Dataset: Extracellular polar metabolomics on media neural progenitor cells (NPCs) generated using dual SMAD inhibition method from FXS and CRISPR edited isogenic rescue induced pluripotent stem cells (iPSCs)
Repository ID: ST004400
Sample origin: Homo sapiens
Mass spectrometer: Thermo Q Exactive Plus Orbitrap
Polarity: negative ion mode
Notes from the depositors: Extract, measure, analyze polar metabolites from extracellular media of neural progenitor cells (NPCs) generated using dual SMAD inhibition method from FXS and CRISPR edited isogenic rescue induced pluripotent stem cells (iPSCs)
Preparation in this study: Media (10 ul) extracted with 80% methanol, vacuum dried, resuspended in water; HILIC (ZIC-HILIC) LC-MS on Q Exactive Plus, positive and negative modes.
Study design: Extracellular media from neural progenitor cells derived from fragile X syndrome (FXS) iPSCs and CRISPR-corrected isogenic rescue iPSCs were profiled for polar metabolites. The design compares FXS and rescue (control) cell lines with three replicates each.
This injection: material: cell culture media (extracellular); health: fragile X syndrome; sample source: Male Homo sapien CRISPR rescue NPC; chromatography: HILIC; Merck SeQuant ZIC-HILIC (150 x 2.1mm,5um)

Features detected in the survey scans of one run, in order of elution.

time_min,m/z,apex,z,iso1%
8.34,311.110,2.6e5,1,13
8.34,94.992,1.8e5,-,-
8.34,127.039,1.6e5,-,-
8.34,109.028,1.0e5,-,-
8.34,132.042,1.0e5,-,-
8.34,405.108,7.7e4,-,-
8.34,152.034,6.4e4,-,-
8.34,157.030,5.9e4,-,-
8.35,655.230,9.4e4,-,-
8.37,118.040,7.0e5,-,-
8.37,130.040,5.4e5,-,-
8.37,120.056,4.8e5,-,-
8.37,299.097,4.2e5,1,12
8.37,95.024,4.1e5,-,-
8.37,108.019,3.3e5,-,-
8.37,202.073,3.0e5,-,-
8.37,160.051,2.8e5,-,-
8.37,198.078,2.2e5,-,-
8.37,213.088,2.0e5,-,-
8.37,378.994,1.9e5,1,25
8.37,146.035,1.9e5,-,-
8.37,119.024,1.8e5,-,-
8.37,119.060,1.7e5,-,-
8.37,116.024,1.7e5,-,-
8.37,108.038,1.5e5,-,-
8.37,148.062,1.1e5,-,-
8.37,123.019,1.1e5,-,-
8.37,199.073,1.1e5,-,-
8.37,191.056,1.1e5,-,-
8.37,174.066,9.7e4,-,-
8.37,96.055,9.4e4,-,-
8.37,188.093,8.9e4,-,-
8.37,467.148,8.7e4,1,14
8.37,139.039,8.6e4,-,-
8.37,136.039,8.4e4,-,-
8.37,147.055,8.4e4,-,-
8.37,398.005,7.5e4,-,-
8.37,257.116,7.3e4,-,-
8.37,137.071,7.0e4,-,-
8.37,213.077,6.2e4,-,-
8.37,231.100,6.2e4,-,-
8.37,227.068,6.1e4,-,-
8.37,683.225,7.3e4,1,28
8.37,445.154,6.7e4,-,-
8.39,404.105,5.3e5,-,-
8.39,188.056,4.1e5,-,-
8.39,147.067,2.2e5,-,-
8.39,135.030,1.6e5,-,-
8.39,154.050,9.4e4,-,-
8.39,182.045,9.1e4,-,-
8.39,169.051,8.0e4,-,-
8.39,167.057,5.8e4,-,-
8.42,305.012,3.7e5,-,-
8.42,579.208,3.4e5,-,-
8.42,193.035,2.3e5,-,-
8.42,470.152,1.5e5,1,20
8.42,138.019,9.1e4,-,-
8.42,281.108,5.7e4,-,-
8.42,397.004,3.8e5,-,-
8.42,496.179,3.3e5,1,21
8.42,579.241,7.4e4,1,31
8.42,285.082,6.1e4,-,-
8.44,509.160,1.2e5,1,19
8.44,134.071,8.8e4,-,-
8.44,653.286,7.3e4,-,-
8.44,193.061,6.7e4,-,-
8.44,232.046,6.1e4,-,-
8.44,382.989,1.2e5,1,17
8.44,667.301,6.7e4,-,-
8.46,363.091,1.3e5,1,13
8.46,341.009,8.7e4,-,-
8.46,172.949,7.7e4,-,-
8.46,118.979,6.9e4,-,-
8.46,461.043,6.9e4,1,23
8.46,148.990,6.3e4,-,-
8.46,337.071,5.9e4,-,-
8.49,254.067,6.1e5,1,12
8.49,236.056,4.3e5,1,14
8.49,265.083,4.1e5,-,-
8.49,116.927,2.4e5,-,-
8.49,534.204,1.6e5,-,-
8.49,140.034,1.2e5,-,-
8.49,175.024,8.8e4,-,-
8.49,292.016,8.3e4,-,-
8.49,298.990,7.3e4,-,-
8.49,172.969,6.1e4,-,-
8.49,179.034,6.1e4,-,-
8.51,212.056,5.8e5,-,-
8.51,228.088,1.5e5,-,-
8.51,89.036,1.0e5,-,-
8.51,168.066,1.0e5,-,-
8.51,153.055,5.8e4,-,-
8.53,172.949,1.1e5,-,-
8.53,90.985,8.2e4,-,-
8.53,132.029,5.8e4,-,-
8.56,233.924,6.0e5,-,-
8.56,272.087,3.5e5,-,-
8.56,284.099,2.5e5,-,-
8.56,178.017,1.4e5,-,-
8.56,258.071,1.0e5,1,15
8.56,150.055,6.6e4,-,-
8.58,105.045,4.7e5,-,-
8.58,133.040,2.1e5,-,-
8.58,119.024,2.1e5,-,-
8.58,146.035,2.0e5,-,-
8.58,185.082,1.4e5,-,-
8.58,135.030,1.4e5,-,-
8.58,152.045,1.4e5,-,-
8.58,166.061,1.1e5,-,-
8.58,176.057,8.5e4,-,-
8.58,199.061,8.4e4,-,-
8.58,187.097,6.1e4,-,-
8.58,154.086,5.5e4,-,-
8.61,118.040,6.9e5,-,-
8.61,91.029,6.6e5,-,-
8.61,148.051,6.4e5,-,-
8.61,122.035,6.1e5,-,-
8.61,157.051,6.1e5,-,-
8.61,171.067,6.0e5,-,-
8.61,130.040,5.9e5,-,-
8.61,133.050,5.3e5,-,-
8.61,159.067,5.0e5,-,-
8.61,92.024,4.9e5,-,-
8.61,150.022,4.1e5,-,-
8.61,186.078,3.9e5,-,-
8.61,147.067,3.8e5,-,-
8.61,175.062,3.7e5,-,-
8.61,172.062,3.0e5,-,-
8.61,189.077,2.6e5,-,-
8.61,144.056,2.5e5,-,-
8.61,187.062,2.4e5,-,-
8.61,190.073,2.1e5,-,-
8.61,210.078,1.9e5,-,-
8.61,173.082,1.8e5,-,-
8.61,182.012,1.7e5,-,-
8.61,138.066,1.7e5,-,-
8.61,116.024,1.6e5,-,-
8.61,94.991,1.6e5,-,-
8.61,164.046,1.6e5,-,-
8.61,183.067,1.5e5,-,-
8.61,447.155,1.4e5,-,-
8.61,120.019,1.3e5,-,-
8.61,191.056,1.3e5,-,-
8.61,177.040,1.1e5,-,-
8.61,199.073,9.7e4,-,-
8.61,193.090,9.2e4,-,-
8.61,95.012,8.8e4,-,-
8.61,170.081,7.3e4,-,-
8.61,182.046,7.3e4,-,-
8.61,224.056,7.3e4,-,-
8.61,268.902,6.5e4,-,-
8.61,228.036,6.3e4,-,-
8.61,357.974,6.3e4,-,-
8.61,96.044,6.1e4,-,-
8.61,259.990,5.9e4,-,-
8.61,411.057,5.7e4,-,-
8.61,301.053,5.5e4,-,-
8.61,306.077,8.3e4,-,-
8.63,144.066,4.0e5,-,-
8.63,337.968,3.2e5,-,-
8.63,164.001,1.2e5,-,-
8.63,237.005,8.1e4,-,-
8.63,280.005,6.9e4,-,-
8.63,241.979,6.2e4,-,-
8.63,232.063,5.5e4,-,-
8.63,355.978,5.7e5,1,15
8.65,93.033,5.8e5,-,-
8.65,72.008,2.7e5,-,-
8.65,278.999,2.0e5,-,-
8.65,279.998,1.6e5,-,-
8.65,267.012,1.3e5,-,-
8.65,214.048,6.6e4,-,-
8.66,231.060,7.0e5,-,-
8.68,159.029,4.9e5,-,-
8.68,299.982,1.1e5,-,-
8.68,151.062,1.0e5,-,-
8.68,247.990,9.5e4,-,-
8.68,297.022,8.3e4,-,-
8.68,203.093,7.3e4,-,-
8.68,234.928,7.0e4,-,-
8.70,235.072,2.3e5,1,16
8.70,148.014,1.1e5,-,-
8.70,147.042,8.1e4,-,-
8.70,165.066,7.1e4,-,-
8.70,186.040,7.0e4,-,-
8.70,142.040,5.9e4,-,-
8.70,150.041,5.8e4,-,-
8.73,183.040,1.9e5,-,-
8.73,156.029,1.7e5,-,-
8.73,110.975,1.7e5,-,-
8.73,123.901,1.3e5,-,-
8.73,369.043,9.6e4,-,-
8.73,154.086,8.3e4,-,-
8.73,213.051,7.8e4,-,-
8.73,119.060,7.1e4,-,-
8.73,170.081,6.6e4,-,-
8.73,153.030,6.3e4,-,-
8.73,125.071,5.7e4,-,-
8.75,78.965,4.0e5,-,-
8.75,135.030,1.2e5,-,-
8.75,172.969,7.6e4,-,-
8.75,132.867,6.8e4,-,-
8.75,156.066,5.9e4,-,-
8.77,247.039,6.9e5,1,11
8.77,210.931,3.7e5,-,-
8.77,288.909,2.2e5,-,-
8.77,74.992,1.9e5,-,-
8.77,169.061,1.1e5,-,-
8.80,286.912,5.0e5,-,-
8.80,195.040,8.3e4,-,-
8.80,136.935,7.4e4,-,-
8.80,131.081,7.1e4,-,-
8.80,148.032,6.8e4,-,-
8.80,136.990,6.4e4,-,-
8.82,132.029,4.1e5,-,-
8.82,136.039,6.5e4,-,-
8.82,162.959,6.4e4,-,-
8.82,235.921,5.9e4,-,-
8.85,74.992,1.6e5,-,-
8.85,172.949,1.2e5,-,-
8.85,183.067,7.5e4,-,-
8.85,175.953,7.2e4,-,-
8.85,150.055,6.3e4,-,-
8.85,213.077,5.9e4,-,-
8.85,352.858,5.6e4,-,-
8.85,346.879,5.6e4,-,-
8.85,274.880,6.1e4,-,-
8.87,91.029,5.5e5,-,-
8.87,234.921,4.3e5,-,-
8.87,160.051,1.5e5,-,-
8.87,364.889,1.3e5,-,-
8.87,371.869,1.2e5,-,-
8.87,158.046,1.2e5,-,-
8.87,172.950,1.2e5,-,-
8.87,519.938,1.1e5,-,-
8.87,94.974,9.7e4,-,-
8.87,287.912,9.2e4,-,-
8.87,191.056,9.1e4,-,-
8.87,185.082,8.7e4,-,-
8.87,119.060,8.6e4,-,-
8.87,203.056,8.6e4,-,-
8.87,162.077,7.8e4,-,-
8.87,365.979,7.4e4,-,-
8.87,137.071,6.6e4,-,-
8.87,199.062,6.1e4,-,-
8.87,96.044,6.0e4,-,-
8.89,135.030,1.4e5,-,-
8.89,209.934,1.1e5,-,-
8.89,126.018,7.0e4,-,-
8.92,75.007,6.9e5,-,-
8.92,77.968,5.2e5,-,-
8.92,122.975,4.7e5,-,-
8.92,134.972,1.3e5,-,-
8.92,532.135,1.0e5,-,-
8.92,161.082,8.2e4,-,-
8.92,167.057,6.6e4,-,-
8.92,135.067,5.5e4,-,-
8.94,363.984,5.9e5,1,14
8.94,91.029,4.0e5,-,-
8.94,441.961,3.9e5,-,-
8.94,133.050,3.4e5,-,-
8.94,119.024,1.8e5,-,-
8.94,116.024,1.2e5,-,-
8.94,136.039,1.0e5,-,-
8.94,164.082,9.1e4,-,-
8.94,196.062,8.7e4,-,-
8.94,134.071,8.4e4,-,-
8.94,166.061,7.9e4,-,-
8.94,120.019,6.9e4,-,-
8.94,102.037,6.3e4,-,-
8.94,132.037,6.3e4,-,-
8.94,132.019,6.3e4,-,-
8.94,176.045,6.2e4,-,-
8.94,155.045,5.6e4,-,-
8.97,146.027,3.0e5,-,-
8.99,192.013,1.5e5,-,-
8.99,442.962,8.7e4,-,-
8.99,443.957,6.6e4,-,-
8.99,138.055,6.0e4,-,-
9.01,94.976,1.8e5,-,-
9.01,211.999,1.8e5,-,-
9.01,426.968,1.1e5,-,-
9.01,168.009,9.6e4,-,-
9.01,212.937,6.0e4,-,-
9.04,229.998,7.1e4,-,-
9.04,78.958,7.0e4,-,-
9.04,92.974,6.8e4,-,-
9.06,112.015,2.9e5,-,-
9.06,94.976,2.0e5,-,-
9.06,74.992,1.5e5,-,-
9.06,278.999,1.5e5,1,4
9.06,296.038,1.3e5,-,-
9.06,260.024,1.3e5,-,-
9.06,249.985,1.2e5,-,-
9.06,95.009,8.8e4,-,-
9.06,183.067,8.0e4,-,-
9.06,94.985,8.0e4,-,-
9.06,180.066,6.0e4,-,-
9.07,274.105,4.5e5,-,-
9.09,197.006,2.2e5,-,-
9.09,504.945,1.3e5,1,22
9.11,275.108,7.0e4,-,-
9.11,296.086,6.2e4,-,-
9.19,377.086,9.7e4,1,16
9.21,145.013,5.6e5,-,-
9.21,91.029,4.1e5,-,-
9.21,135.030,1.3e5,-,-
9.21,89.013,7.6e4,-,-
9.21,150.041,6.7e4,-,-
9.23,191.019,7.0e5,-,-
9.23,209.030,1.4e5,-,-
9.23,133.991,7.3e4,-,-
9.23,235.953,6.4e4,-,-
9.23,168.066,5.6e4,-,-
9.23,165.066,5.5e4,-,-
9.25,94.003,9.7e4,-,-
9.25,148.032,7.1e4,-,-
9.28,130.086,7.0e5,-,-
9.28,78.966,4.2e5,-,-
9.28,74.992,2.0e5,-,-
9.28,260.999,1.3e5,-,-
9.28,78.973,9.5e4,-,-
9.28,287.912,9.0e4,-,-
9.28,195.050,7.6e4,-,-
9.30,91.029,5.8e5,-,-
9.30,120.011,1.4e5,-,-
9.30,172.964,1.2e5,-,-
9.31,239.016,6.2e5,1,7
9.33,83.024,7.2e5,-,-
9.33,133.050,3.8e5,-,-
9.33,94.976,2.0e5,-,-
9.33,188.057,1.5e5,-,-
9.33,116.024,1.4e5,-,-
9.33,120.019,1.3e5,-,-
9.33,185.082,1.3e5,-,-
9.33,108.055,1.2e5,-,-
9.33,135.030,1.1e5,-,-
9.33,89.013,9.6e4,-,-
9.33,205.072,9.3e4,-,-
9.33,158.035,9.2e4,-,-
9.33,164.082,8.5e4,-,-
9.33,178.061,8.4e4,-,-
9.33,133.059,8.1e4,-,-
9.33,132.019,7.9e4,-,-
9.33,110.043,7.2e4,-,-
9.33,150.937,6.5e4,-,-
9.33,126.019,6.5e4,-,-
9.33,254.104,6.1e4,-,-
9.33,170.081,6.0e4,-,-
9.33,182.046,5.9e4,-,-
9.33,162.030,5.8e4,-,-
9.33,96.044,5.7e4,-,-
9.33,234.099,5.4e4,-,-
9.33,178.072,5.4e4,-,-
9.35,75.007,6.5e5,-,-
9.35,111.044,6.0e4,-,-
9.37,95.009,9.4e4,-,-
9.37,94.987,6.6e4,-,-
9.37,235.953,6.5e4,-,-
9.37,187.108,6.4e4,-,-
9.37,366.886,5.9e4,1,15
9.40,166.017,1.4e5,-,-
9.40,172.964,1.3e5,-,-
9.40,313.931,1.1e5,-,-
9.40,209.934,9.2e4,-,-
9.40,195.905,5.7e4,-,-
9.42,80.964,4.8e5,-,-
9.42,135.944,4.1e5,-,-
9.42,175.953,9.8e4,-,-
9.45,286.912,5.5e5,-,-
9.45,307.151,4.2e5,1,14
9.45,371.869,1.3e5,-,-
9.45,160.062,1.1e5,-,-
9.45,134.959,9.5e4,-,-
9.45,96.055,9.1e4,-,-
9.45,95.012,8.0e4,-,-
9.45,172.969,7.9e4,-,-
9.45,94.987,7.7e4,-,-
9.45,94.970,6.2e4,-,-
9.45,221.067,6.1e4,-,-
9.45,141.066,5.7e4,-,-
9.45,222.915,5.7e4,-,-
9.45,346.879,5.4e4,-,-
9.45,274.880,5.9e4,-,-
9.47,133.051,5.3e5,-,-
9.47,194.939,4.3e5,-,-
9.47,293.891,4.1e5,1,11
9.47,294.888,3.1e5,-,-
9.47,191.093,1.3e5,-,-
9.47,134.071,1.2e5,-,-
9.47,203.057,1.1e5,-,-
9.47,199.073,1.1e5,-,-
9.47,234.932,9.6e4,-,-
9.47,165.077,9.3e4,-,-
9.47,94.950,8.4e4,-,-
9.47,212.937,8.4e4,-,-
9.47,147.055,7.7e4,-,-
9.47,167.001,7.1e4,-,-
9.47,156.954,6.9e4,-,-
9.47,232.937,5.4e4,-,-
